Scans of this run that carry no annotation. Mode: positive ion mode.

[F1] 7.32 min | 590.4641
179.1299: 28, 252.1227: 26, 283.2655: 73, 284.2637: 43, 311.2965: 100, 393.2137: 44, 481.2430: 28, 542.8774: 24, 587.3685: 37, 587.4816: 57

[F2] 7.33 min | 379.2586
105.0336: 9, 177.0719: 8, 202.0693: 6, 203.0715: 16, 204.0805: 16, 205.0824: 7, 232.0763: 15, 233.0780: 12, 250.0858: 100, 251.0898: 31

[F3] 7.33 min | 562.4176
133.0862: 8, 281.2748: 8, 283.2626: 100, 284.2640: 34, 545.3585: 11, 553.8745: 80, 554.3782: 25, 554.8699: 11, 556.3500: 32, 559.2915: 10

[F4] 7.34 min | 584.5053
133.0853: 23, 177.1113: 44, 221.1396: 13, 283.2634: 56, 284.2633: 13, 285.2771: 24, 371.2283: 32, 567.4466: 100, 568.4476: 29, 569.4523: 12

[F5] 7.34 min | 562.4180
239.2367: 10, 283.2634: 100, 284.2693: 19, 311.2925: 10, 435.2200: 9, 553.8750: 25, 554.3789: 19, 554.8701: 16, 556.3506: 12, 557.3633: 7

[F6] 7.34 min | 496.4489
133.0877: 23, 177.1100: 12, 265.1656: 6, 283.1743: 33, 284.1839: 7, 285.2780: 9, 329.3051: 8, 479.3941: 100, 480.3957: 36, 481.4007: 6

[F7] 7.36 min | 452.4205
133.0855: 22, 177.1119: 12, 239.1497: 55, 240.1488: 9, 285.2751: 9, 329.2988: 7, 371.3032: 8, 435.3686: 100, 436.3711: 22, 437.3747: 11

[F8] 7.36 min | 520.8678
283.2635: 100, 284.2655: 25, 509.8480: 31, 510.3535: 27, 512.3254: 22, 512.8262: 21, 513.3306: 12, 518.3634: 24, 518.8688: 11, 519.3629: 34

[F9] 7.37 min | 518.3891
219.2139: 12, 283.2643: 100, 284.2655: 43, 285.2689: 17, 509.8459: 33, 510.3505: 26, 510.8454: 31, 512.3290: 31, 512.8315: 33, 513.3330: 10

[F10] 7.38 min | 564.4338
133.0863: 14, 233.1776: 8, 283.2638: 100, 284.2658: 12, 540.2867: 7, 555.8878: 30, 556.3914: 14, 556.9100: 9, 558.3652: 26, 562.3902: 8

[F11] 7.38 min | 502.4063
115.9644: 38, 136.1045: 38, 136.9199: 48, 254.1441: 41, 283.2643: 100, 367.1404: 38, 381.1533: 39, 422.1566: 43, 456.1897: 38, 456.2708: 38

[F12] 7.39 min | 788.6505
115.1103: 51, 173.1508: 97, 231.1952: 100, 232.1964: 47, 289.2295: 39, 291.2126: 38, 311.2929: 72, 349.2609: 41, 785.9999: 71, 786.5117: 64

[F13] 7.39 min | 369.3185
262.9285: 34, 268.2746: 32, 325.8790: 34, 367.1440: 34, 367.1902: 100

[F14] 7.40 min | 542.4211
283.2622: 100, 284.2663: 25, 510.0016: 8, 533.8784: 55, 534.3746: 23, 535.3909: 8, 536.3522: 18, 536.8509: 8, 540.3887: 11, 540.4492: 16

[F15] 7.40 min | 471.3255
98.9772: 7, 133.0865: 19, 195.1218: 47, 283.2640: 11, 285.2827: 10, 391.3428: 100, 392.3452: 24, 393.3424: 11, 393.4034: 7, 409.1951: 11

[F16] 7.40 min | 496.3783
283.2653: 14, 413.3230: 100, 414.3282: 65, 415.3320: 7, 479.3885: 7, 487.8367: 18, 488.3368: 7, 490.3125: 8, 493.2784: 14, 494.2809: 8

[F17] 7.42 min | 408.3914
111.1190: 8, 119.0845: 6, 133.0873: 10, 141.1727: 8, 195.1229: 25, 241.2601: 6, 285.2750: 10, 391.3410: 100, 392.3474: 17, 406.2754: 7

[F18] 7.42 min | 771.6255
115.1110: 42, 117.0902: 9, 173.1534: 100, 174.1561: 21, 175.1369: 22, 231.1953: 60, 232.1962: 13, 233.1723: 19, 289.2412: 20, 405.3253: 11

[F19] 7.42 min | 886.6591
155.0724: 8, 237.1214: 5, 270.8440: 6, 283.2646: 100, 284.2655: 26, 386.2088: 5, 429.2950: 7, 515.2650: 10, 849.6636: 5, 869.5886: 11

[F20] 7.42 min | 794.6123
174.1653: 32, 231.1898: 37, 311.2934: 39, 312.2890: 28, 336.3745: 30, 383.4669: 32, 563.3755: 36, 743.9777: 28, 790.6130: 100, 791.6189: 63

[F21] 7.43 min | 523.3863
133.0856: 9, 283.2632: 100, 284.2668: 36, 511.8670: 11, 512.3636: 12, 514.3439: 23, 514.8400: 16, 520.3738: 32, 520.8835: 40, 521.3818: 15

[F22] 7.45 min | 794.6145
123.0789: 20, 283.2624: 100, 408.2613: 22, 447.2950: 25, 505.3377: 22, 608.4108: 21, 717.5242: 25, 790.6177: 43, 791.6130: 31, 792.6080: 33

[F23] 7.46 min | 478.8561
177.1143: 10, 283.2634: 100, 284.2665: 22, 452.3592: 9, 459.8278: 9, 467.8381: 13, 470.3152: 14, 470.8162: 18, 476.3427: 11, 476.8465: 13

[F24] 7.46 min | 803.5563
283.2625: 49, 284.2646: 74, 302.2068: 38, 311.2938: 100, 520.3392: 35, 782.5232: 45, 797.5185: 48, 799.5515: 41, 799.8619: 38, 800.5667: 93

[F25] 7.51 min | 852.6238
233.9417: 60, 270.1765: 66, 284.2571: 60, 353.2031: 57, 431.9430: 66, 789.3040: 77, 831.4079: 63, 849.0598: 63, 849.5464: 71, 849.6114: 100

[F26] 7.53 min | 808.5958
115.0511: 74, 133.0852: 89, 222.1376: 78, 283.2623: 81, 284.2680: 89, 326.2558: 89, 398.7843: 81, 551.2922: 100, 607.9010: 85, 804.6051: 96

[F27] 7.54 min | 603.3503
87.0472: 49, 142.9365: 100, 237.0871: 47, 239.0884: 65, 282.8474: 55, 483.3625: 88, 499.3574: 59, 511.6544: 51, 523.4241: 51, 524.4464: 59

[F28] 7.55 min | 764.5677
98.9157: 58, 131.0699: 63, 233.0726: 58, 284.2635: 80, 285.2718: 100, 340.1398: 70, 507.2656: 65, 598.3135: 60, 760.4594: 58, 760.5772: 70

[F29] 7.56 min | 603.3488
142.9380: 100, 188.1003: 80, 213.1074: 62, 243.1289: 56, 283.1249: 72, 392.2876: 59, 435.3665: 56, 523.4163: 67, 524.4428: 87, 601.4863: 77

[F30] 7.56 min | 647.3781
177.1106: 80, 221.0780: 53, 239.0873: 78, 241.1051: 76, 281.1046: 49, 337.1035: 100, 347.2552: 76, 503.0206: 53, 527.3876: 73, 543.3683: 51

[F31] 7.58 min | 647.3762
237.0762: 42, 265.1690: 36, 337.1028: 85, 365.1364: 36, 391.2763: 44, 484.3687: 36, 527.3936: 100, 528.3915: 77, 567.4551: 49, 601.4296: 40

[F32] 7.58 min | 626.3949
133.0806: 7, 222.8195: 6, 283.2610: 16, 431.7815: 6, 506.8628: 6, 545.4022: 100, 546.4053: 33, 547.4077: 8, 587.4196: 8, 609.4504: 7

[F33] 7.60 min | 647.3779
133.0838: 53, 142.9378: 70, 265.1034: 41, 286.2786: 44, 337.1055: 100, 523.3535: 59, 527.3894: 93, 528.3965: 52, 567.4437: 56, 568.4623: 64

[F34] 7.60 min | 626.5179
95.0859: 10, 243.1658: 11, 283.2603: 78, 284.2753: 15, 545.4014: 100, 546.4109: 35, 547.4100: 21, 575.8932: 11, 602.6871: 11, 609.4500: 19

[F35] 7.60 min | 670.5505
133.0872: 17, 221.1346: 20, 283.2637: 28, 545.4084: 13, 589.4282: 100, 590.4326: 46, 658.9766: 15, 661.4340: 13, 667.4753: 34, 668.9756: 21

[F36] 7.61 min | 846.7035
115.1121: 100, 173.1503: 86, 199.1599: 48, 231.1931: 73, 235.1840: 45, 355.2874: 55, 563.2908: 59, 646.7576: 55, 691.3514: 66, 766.2773: 66

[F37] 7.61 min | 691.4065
280.6953: 20, 527.4048: 30, 571.4186: 100, 572.4236: 48, 573.4144: 40, 611.4026: 21, 611.4656: 60, 614.5063: 22, 680.9727: 33, 688.5322: 27

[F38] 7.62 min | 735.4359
133.0189: 23, 265.1060: 23, 283.1053: 31, 381.7827: 28, 615.4451: 100, 616.4500: 63, 634.4531: 35, 635.4599: 33, 647.3304: 30, 731.5352: 23

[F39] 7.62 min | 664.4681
230.1411: 9, 317.7121: 9, 335.2229: 9, 350.8942: 9, 567.4529: 8, 584.4753: 100, 585.4784: 33, 586.4805: 10, 589.4286: 18, 658.9628: 15

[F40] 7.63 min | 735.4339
372.2320: 11, 571.4100: 12, 615.4434: 100, 616.4440: 45, 633.4603: 11, 634.4575: 16, 635.4620: 16, 655.4964: 21, 656.4952: 13, 732.5275: 11

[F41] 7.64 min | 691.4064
133.0875: 36, 142.9417: 16, 173.1536: 16, 265.1008: 22, 309.1303: 18, 571.4166: 100, 572.4185: 20, 611.4783: 26, 612.4733: 18, 687.4948: 17

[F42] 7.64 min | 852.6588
235.1809: 33, 357.2536: 33, 522.3185: 30, 633.4530: 36, 753.4310: 41, 760.5791: 71, 780.4193: 34, 848.6556: 100, 849.5298: 32, 849.6544: 48

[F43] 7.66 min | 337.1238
114.1380: 82, 312.2249: 100, 335.1778: 67, 335.2266: 78

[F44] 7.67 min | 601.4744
111.0748: 39, 133.0843: 71, 273.1845: 39, 328.9295: 42, 463.2448: 39, 483.3564: 39, 591.1602: 45, 592.9264: 71, 598.4890: 48, 599.4902: 100

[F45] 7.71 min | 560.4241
133.0871: 20, 177.1096: 16, 525.2930: 19, 548.9001: 47, 549.4087: 22, 551.3779: 44, 552.3891: 15, 557.4181: 100, 557.9129: 68, 558.4157: 70

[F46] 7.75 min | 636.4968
124.0847: 37, 133.0865: 100, 337.1094: 37, 349.1832: 32, 350.8719: 34, 381.2110: 32, 534.8754: 32, 627.9473: 43, 628.9632: 34, 634.0443: 38

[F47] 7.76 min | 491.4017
133.0865: 11, 362.2245: 14, 371.2355: 12, 482.8616: 100, 483.3628: 61, 483.8615: 43, 484.3623: 9, 485.3376: 26, 485.8406: 21, 486.3416: 14

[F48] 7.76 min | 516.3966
133.0874: 28, 221.1384: 30, 322.7354: 32, 504.8728: 76, 505.8833: 32, 507.3534: 35, 507.8503: 30, 513.3883: 85, 513.8876: 100, 514.3824: 51

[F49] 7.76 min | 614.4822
97.1030: 24, 133.0869: 44, 208.1448: 22, 437.2356: 24, 477.1870: 22, 573.3529: 22, 605.9369: 68, 606.4391: 55, 606.9445: 41, 612.4709: 100

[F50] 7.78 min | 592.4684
102.0686: 56, 133.0841: 71, 144.0737: 44, 278.2220: 50, 295.3030: 48, 298.6778: 48, 583.9171: 88, 584.4178: 100, 586.3909: 54, 588.4108: 48

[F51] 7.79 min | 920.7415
259.9345: 37, 319.9349: 44, 321.9275: 40, 433.9431: 30, 453.9596: 46, 565.9648: 50, 677.9792: 88, 789.9904: 100, 903.6452: 47, 904.6823: 41

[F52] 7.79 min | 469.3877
261.1195: 10, 340.2140: 14, 452.8337: 15, 460.8478: 100, 461.3500: 62, 461.8500: 24, 463.3254: 54, 463.8268: 28, 464.3266: 17, 467.0565: 10

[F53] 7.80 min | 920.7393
250.9092: 27, 320.9154: 38, 321.9290: 61, 453.9498: 60, 565.9643: 34, 566.9551: 23, 677.9807: 68, 789.9825: 100, 903.6625: 35, 904.6662: 40

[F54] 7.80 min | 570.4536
124.0778: 28, 133.0873: 37, 553.3781: 34, 561.9039: 100, 562.4068: 64, 562.9097: 60, 564.3876: 30, 564.8948: 35, 565.3842: 31, 568.4436: 56

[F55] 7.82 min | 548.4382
133.0873: 20, 529.0011: 18, 531.8766: 16, 539.8959: 100, 540.3921: 65, 540.8997: 46, 541.4012: 32, 542.3716: 41, 542.8848: 28, 546.3506: 18

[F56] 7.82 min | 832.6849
117.0580: 29, 133.0846: 55, 136.1069: 29, 318.9783: 29, 567.3562: 26, 591.3635: 40, 815.6053: 86, 816.6088: 100, 827.0682: 28, 830.0959: 29

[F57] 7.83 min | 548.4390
133.0860: 38, 175.0959: 25, 177.1152: 22, 309.2148: 24, 414.7600: 22, 539.8967: 75, 540.3953: 100, 540.8954: 46, 542.3779: 20, 542.8734: 59

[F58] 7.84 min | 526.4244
111.1167: 27, 366.1467: 29, 392.7685: 28, 517.8791: 90, 518.3834: 100, 520.3611: 47, 520.8605: 30, 523.2686: 32, 523.3681: 31, 524.4147: 52

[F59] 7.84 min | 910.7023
118.9694: 24, 245.8766: 24, 324.8676: 26, 349.2738: 27, 417.7563: 29, 601.4332: 23, 733.3856: 24, 906.7021: 76, 907.6960: 100, 908.7092: 33

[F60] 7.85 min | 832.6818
133.0881: 27, 177.1225: 31, 185.1320: 27, 208.1163: 30, 348.1807: 29, 357.3478: 36, 480.3933: 28, 815.6061: 100, 816.6142: 42, 817.6290: 44

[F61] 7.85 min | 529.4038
392.7476: 28, 517.8828: 65, 518.3793: 89, 518.8831: 26, 520.3619: 53, 520.8610: 57, 526.3908: 100, 526.8947: 95, 527.4009: 51, 527.8971: 29

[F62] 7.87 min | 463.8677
115.1113: 30, 117.0910: 16, 173.1528: 39, 214.1538: 36, 231.1973: 26, 243.1762: 17, 383.3136: 49, 452.8512: 25, 455.3272: 100, 455.8293: 58

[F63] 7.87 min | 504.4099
133.0877: 12, 195.1198: 13, 243.1506: 16, 427.3393: 15, 495.8694: 100, 496.3689: 66, 496.8761: 33, 497.3725: 11, 498.3472: 32, 498.8540: 19

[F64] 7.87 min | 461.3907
115.1118: 33, 117.0918: 27, 173.1537: 69, 231.1952: 27, 243.1777: 34, 383.3145: 79, 452.8518: 45, 453.3545: 46, 455.3266: 100, 455.8313: 49

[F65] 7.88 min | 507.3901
133.0853: 17, 362.2243: 32, 427.3423: 23, 495.8700: 100, 496.3702: 73, 496.8751: 25, 498.3485: 72, 498.8468: 47, 504.3832: 83, 504.8836: 53

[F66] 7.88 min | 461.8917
115.1115: 37, 173.1521: 43, 214.1542: 25, 272.1943: 45, 383.3143: 100, 384.3175: 23, 452.8496: 52, 453.3527: 30, 455.3278: 96, 455.8289: 34

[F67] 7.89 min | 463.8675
115.1125: 44, 173.1542: 62, 214.1537: 41, 272.1975: 44, 383.3123: 91, 384.3165: 36, 452.8529: 38, 453.3494: 32, 455.3259: 100, 455.8282: 49

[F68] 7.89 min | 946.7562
133.0814: 75, 254.1443: 53, 383.3519: 47, 416.8186: 45, 454.1715: 47, 485.2504: 63, 929.6739: 75, 930.6671: 100, 930.7076: 67, 932.7001: 49

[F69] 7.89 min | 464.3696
115.1124: 24, 173.1535: 34, 214.1551: 51, 243.1765: 43, 272.1952: 25, 383.3128: 100, 384.3163: 28, 455.3277: 75, 455.8288: 47, 456.3338: 26

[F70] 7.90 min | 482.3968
177.1075: 15, 340.2086: 15, 383.3129: 28, 384.3135: 16, 463.2711: 30, 473.8583: 100, 474.3570: 61, 474.8572: 40, 476.3369: 52, 477.3442: 14

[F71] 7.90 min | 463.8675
173.1535: 66, 214.1535: 32, 231.1970: 25, 243.1778: 26, 383.3135: 100, 384.3160: 32, 452.8505: 27, 453.3554: 34, 455.3275: 84, 455.8299: 48

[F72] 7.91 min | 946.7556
123.1143: 38, 133.0858: 38, 177.1109: 78, 301.2229: 48, 311.1759: 36, 383.3148: 38, 485.2467: 100, 842.6708: 38, 929.6715: 38, 943.6215: 38

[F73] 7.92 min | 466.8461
173.1547: 69, 231.1975: 50, 289.2423: 44, 384.3156: 76, 455.3259: 53, 455.8306: 97, 463.8409: 56, 464.2747: 64, 464.3388: 100, 465.3110: 84

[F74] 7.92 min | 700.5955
133.0840: 36, 265.1641: 20, 309.1927: 28, 313.3096: 18, 357.3335: 21, 371.2317: 14, 419.3671: 13, 446.4085: 12, 683.5297: 100, 684.5316: 75

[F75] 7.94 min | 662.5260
145.1210: 100, 204.1599: 39, 217.1803: 42, 273.1684: 49, 289.2409: 58, 314.3190: 44, 400.9472: 40, 521.2197: 42, 584.1769: 40, 659.5390: 86

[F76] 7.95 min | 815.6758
111.1153: 40, 133.0870: 67, 137.1340: 27, 281.1850: 27, 325.9651: 28, 337.1036: 27, 339.3246: 27, 753.5733: 37, 797.5978: 100, 798.5992: 43

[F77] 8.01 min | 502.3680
133.0828: 6, 195.1222: 10, 405.3575: 100, 406.3593: 24, 407.3672: 7, 422.3808: 6, 424.3861: 4

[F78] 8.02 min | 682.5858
125.1366: 34, 273.8689: 29, 306.2123: 31, 337.1055: 29, 365.1359: 70, 415.2491: 36, 519.3018: 30, 530.2738: 29, 665.5212: 100, 666.5324: 32

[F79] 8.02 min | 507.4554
155.1812: 4, 177.1104: 13, 283.1732: 4, 288.9221: 5, 427.3401: 100, 428.3435: 34, 429.3510: 6, 463.4037: 7, 467.8084: 5, 495.8680: 5

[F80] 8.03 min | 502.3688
117.0924: 5, 133.0870: 10, 172.0384: 4, 195.1205: 17, 196.1293: 4, 405.3563: 100, 406.3614: 22, 407.3644: 8, 422.3829: 7, 443.1420: 5

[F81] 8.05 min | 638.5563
133.0830: 27, 177.1122: 37, 221.1410: 20, 283.1718: 17, 339.3232: 19, 371.2273: 24, 384.3598: 11, 621.4937: 100, 622.4949: 40, 623.4944: 16

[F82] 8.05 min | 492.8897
115.1110: 45, 173.1521: 98, 214.1534: 43, 269.7220: 40, 481.8723: 100, 482.3712: 59, 482.8734: 53, 484.3467: 86, 484.8526: 73, 490.3838: 52

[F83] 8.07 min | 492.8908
115.1115: 42, 173.1529: 71, 243.1758: 26, 481.8710: 87, 482.3729: 71, 482.8763: 31, 484.3480: 100, 484.8492: 51, 490.3820: 49, 490.8840: 31

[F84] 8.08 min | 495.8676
115.1129: 26, 173.1534: 43, 185.1360: 35, 214.1541: 48, 484.3473: 94, 484.8466: 78, 485.3489: 41, 492.8626: 100, 493.3664: 79, 493.8639: 42

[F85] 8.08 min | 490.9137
115.1101: 33, 117.0909: 43, 173.1537: 100, 175.1308: 21, 185.1322: 24, 214.1536: 28, 231.1944: 49, 232.2016: 14, 233.1737: 46, 289.2356: 14

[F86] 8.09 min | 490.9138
115.1109: 27, 173.1529: 55, 214.1545: 21, 231.1943: 27, 243.1759: 22, 481.8712: 100, 482.3735: 62, 482.8730: 27, 484.3479: 94, 484.8487: 30

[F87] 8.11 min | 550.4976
133.0850: 21, 177.1109: 20, 221.1395: 13, 283.1755: 34, 450.3893: 22, 467.4138: 11, 471.3652: 89, 472.3670: 35, 533.4403: 100, 534.4455: 31

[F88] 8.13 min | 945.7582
115.1118: 36, 117.0925: 12, 173.1532: 85, 174.1590: 19, 231.1961: 100, 232.1998: 17, 289.2372: 29, 291.2160: 17, 347.2798: 12, 574.3097: 14

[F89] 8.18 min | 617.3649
102.0727: 35, 366.1432: 35, 449.3287: 45, 497.3824: 100, 538.4674: 42, 539.4802: 47, 551.3135: 35, 563.8995: 53, 567.3990: 36, 574.8945: 45

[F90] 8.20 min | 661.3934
265.1057: 51, 265.1609: 40, 377.8150: 33, 470.2550: 33, 502.8063: 33, 538.4637: 44, 541.4097: 100, 542.4095: 33, 557.3988: 44, 582.4769: 63

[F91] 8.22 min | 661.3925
239.0851: 42, 541.4001: 100, 542.4086: 57, 581.3960: 36, 581.4655: 40, 582.4991: 34, 651.4584: 39, 653.9445: 40, 658.5121: 36, 659.4767: 83

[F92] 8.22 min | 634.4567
143.1091: 9, 160.1111: 11, 333.8446: 9, 538.4466: 26, 554.4601: 100, 555.4647: 43, 556.4542: 9, 559.4187: 27, 586.4004: 9, 597.7191: 11

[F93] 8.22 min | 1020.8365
231.1956: 91, 287.1506: 59, 289.2398: 75, 348.2883: 59, 351.1735: 63, 473.2691: 59, 499.7670: 63, 661.3538: 100, 750.3950: 59, 792.2673: 66

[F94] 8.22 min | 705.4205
247.8291: 17, 302.2071: 17, 331.1727: 22, 337.1000: 17, 365.1337: 33, 366.1350: 25, 542.4240: 19, 582.4930: 35, 585.4327: 100, 586.4346: 55

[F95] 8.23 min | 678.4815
123.9385: 9, 146.1119: 9, 337.1008: 21, 365.1340: 45, 366.1418: 14, 581.4543: 15, 582.4728: 13, 598.4881: 100, 599.4933: 37, 600.4864: 14

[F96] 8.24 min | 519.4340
115.1102: 12, 173.1534: 20, 233.1733: 12, 269.7184: 21, 298.7430: 15, 510.8938: 100, 511.3940: 56, 511.8961: 30, 513.3680: 33, 513.8715: 17

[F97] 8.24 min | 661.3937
265.0975: 50, 284.1099: 35, 337.0966: 41, 371.1670: 35, 493.7675: 35, 538.3711: 36, 541.4067: 100, 542.4180: 39, 581.4657: 48, 582.4841: 56

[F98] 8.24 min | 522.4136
173.1542: 43, 231.1921: 34, 233.1758: 21, 510.8941: 100, 511.3937: 34, 513.3698: 52, 513.8690: 51, 514.3774: 31, 519.4059: 60, 519.9056: 50

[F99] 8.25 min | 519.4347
115.1113: 11, 117.0907: 11, 173.1533: 35, 231.1951: 12, 243.1742: 10, 510.8931: 100, 511.3941: 60, 511.8939: 19, 513.3700: 19, 513.8721: 13

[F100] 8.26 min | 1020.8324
117.0912: 82, 173.1543: 100, 175.1330: 46, 231.1951: 90, 289.2373: 56, 347.2784: 67, 541.3922: 41, 1003.7600: 84, 1004.7616: 56, 1005.7618: 46

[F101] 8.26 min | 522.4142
115.1114: 25, 173.1530: 59, 214.1551: 32, 510.8913: 88, 511.3936: 100, 511.8983: 45, 513.3691: 76, 513.8687: 80, 519.4067: 75, 519.9082: 65

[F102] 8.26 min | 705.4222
142.9379: 32, 151.0306: 27, 365.1336: 62, 374.4374: 31, 537.3750: 35, 585.4321: 100, 586.4315: 31, 603.4279: 55, 604.4376: 33, 625.4964: 50

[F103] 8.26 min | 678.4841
177.1056: 12, 337.1009: 18, 365.1361: 47, 366.1454: 13, 371.2434: 12, 581.4590: 20, 582.4694: 13, 598.4871: 100, 599.4975: 28, 603.4548: 14

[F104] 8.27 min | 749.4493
177.1108: 13, 287.1406: 28, 343.0432: 15, 539.1784: 18, 586.4233: 18, 629.4622: 100, 630.4713: 62, 648.4745: 38, 649.4803: 37, 671.5281: 14

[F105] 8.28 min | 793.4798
227.2007: 28, 287.1419: 17, 673.4872: 100, 674.4854: 34, 675.4918: 22, 691.4946: 18, 692.5063: 28, 693.5038: 17, 714.5526: 18, 732.9500: 18

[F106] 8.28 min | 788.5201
257.1482: 8, 264.8632: 9, 299.7375: 8, 673.4841: 9, 687.5504: 22, 691.4965: 100, 692.5031: 64, 693.5025: 29, 713.5616: 9, 786.6213: 11

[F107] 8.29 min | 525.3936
173.1536: 16, 243.1766: 10, 272.1985: 12, 513.3695: 17, 513.8718: 34, 514.3717: 25, 521.8851: 40, 522.3863: 100, 522.8870: 56, 523.3868: 14

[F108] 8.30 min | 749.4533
111.0414: 24, 327.1439: 27, 578.8414: 26, 588.3897: 24, 629.4577: 100, 630.4650: 62, 647.4614: 35, 648.4771: 48, 669.5142: 43, 671.5079: 28

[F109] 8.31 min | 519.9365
115.1114: 14, 173.1538: 34, 231.1944: 12, 269.7194: 15, 298.7411: 10, 510.8930: 100, 511.3947: 56, 511.8954: 18, 513.3696: 42, 513.8713: 17

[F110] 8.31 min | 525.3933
173.1529: 20, 214.1558: 19, 243.1740: 17, 513.3723: 17, 513.8714: 39, 514.3705: 25, 521.8845: 36, 522.3855: 100, 522.8859: 53, 523.3877: 15

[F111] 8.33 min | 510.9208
115.1116: 44, 117.0911: 25, 173.1533: 100, 175.1320: 18, 231.1954: 43, 233.1739: 35, 269.7215: 25, 289.2369: 22, 298.7379: 18, 347.2786: 20

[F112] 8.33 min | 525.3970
115.1109: 19, 173.1537: 28, 243.1764: 28, 513.3670: 18, 513.8719: 51, 514.3737: 25, 521.8837: 46, 522.3840: 100, 522.8863: 75, 523.3860: 22

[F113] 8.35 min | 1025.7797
107.9644: 5, 115.1115: 5, 173.1522: 11, 289.2378: 5, 927.5970: 5, 1020.7806: 26, 1021.7766: 100, 1022.7849: 65, 1023.7145: 6, 1023.7858: 27

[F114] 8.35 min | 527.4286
102.0667: 6, 392.7490: 6, 448.9789: 6, 516.8986: 6, 518.8893: 10, 519.8998: 7, 524.3621: 84, 524.8628: 100, 525.3633: 44, 525.8662: 16

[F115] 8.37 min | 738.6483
145.1219: 100, 146.1249: 12, 175.1337: 13, 217.1779: 38, 218.1802: 12, 289.2387: 46, 361.2910: 19, 433.3526: 23, 721.5801: 17, 722.5900: 16

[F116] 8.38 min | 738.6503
145.1223: 100, 146.1269: 17, 217.1797: 22, 218.1837: 5, 289.2364: 17, 290.2384: 10, 361.2965: 6, 433.3538: 11, 721.5808: 10, 722.5905: 8

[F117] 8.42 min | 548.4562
173.1522: 25, 231.1935: 21, 269.7191: 26, 270.7194: 20, 298.7393: 26, 330.2424: 21, 539.9137: 100, 540.4164: 82, 540.9207: 24, 542.8931: 39

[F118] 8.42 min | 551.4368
173.1508: 22, 269.7154: 23, 539.9080: 38, 540.4129: 49, 540.9196: 42, 542.3853: 21, 542.8911: 30, 548.4288: 98, 548.9291: 100, 549.4297: 37

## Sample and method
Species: Homo sapiens
Mass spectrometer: maXis
Preparation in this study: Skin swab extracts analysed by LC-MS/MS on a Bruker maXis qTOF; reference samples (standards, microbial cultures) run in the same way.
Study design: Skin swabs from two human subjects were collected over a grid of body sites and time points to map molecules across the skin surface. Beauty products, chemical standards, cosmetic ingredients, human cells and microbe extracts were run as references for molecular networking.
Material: skin swab
Study: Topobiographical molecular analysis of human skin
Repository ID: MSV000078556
